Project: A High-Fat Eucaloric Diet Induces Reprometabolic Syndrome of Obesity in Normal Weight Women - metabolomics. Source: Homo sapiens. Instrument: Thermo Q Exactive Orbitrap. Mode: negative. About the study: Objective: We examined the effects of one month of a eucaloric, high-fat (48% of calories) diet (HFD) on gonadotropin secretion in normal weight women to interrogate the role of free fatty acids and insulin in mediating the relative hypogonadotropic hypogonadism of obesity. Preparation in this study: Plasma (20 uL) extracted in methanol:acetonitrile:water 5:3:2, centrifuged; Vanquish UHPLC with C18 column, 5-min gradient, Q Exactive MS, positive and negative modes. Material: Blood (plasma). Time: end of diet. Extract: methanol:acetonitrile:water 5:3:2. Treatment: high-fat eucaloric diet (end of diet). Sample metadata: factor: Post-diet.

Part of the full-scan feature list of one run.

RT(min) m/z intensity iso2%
0.56 227.984 2.2e5 -
0.56 340.001 2.2e5 -
0.56 106.921 2.0e5 -
0.56 327.486 2.0e5 -
0.56 184.535 1.8e5 -
0.56 74.939 1.8e5 -
0.56 161.841 1.8e5 -
0.56 98.972 1.5e5 -
0.56 124.990 1.3e5 -
0.56 786.975 1.2e5 -
0.56 178.858 9.7e4 -
0.56 302.981 9.6e4 -
0.56 358.980 9.3e4 -
0.56 395.967 9.0e4 -
0.56 353.987 8.9e4 -
0.56 366.008 8.3e4 -
0.56 106.013 7.9e4 -
0.56 110.915 7.8e4 -
0.57 248.979 5.3e5 -
0.57 303.980 4.2e5 -
0.57 342.987 3.4e5 -
0.57 357.982 1.6e5 -
0.57 460.993 1.6e5 -
0.57 447.982 9.0e4 -
0.57 435.489 8.5e4 -
0.57 164.046 7.0e4 -
0.57 246.982 3.3e5 -
0.57 123.948 3.2e5 -
0.57 111.019 3.1e5 -
0.57 299.986 2.8e5 -
0.57 330.482 2.5e5 -
0.57 409.986 2.0e5 -
0.57 415.948 1.7e5 -
0.57 201.802 1.6e5 -
0.57 407.990 1.4e5 -
0.57 252.974 1.3e5 -
0.57 489.492 1.2e5 -
0.57 461.992 1.1e5 -
0.57 224.007 1.0e5 -
0.57 208.934 9.3e4 -
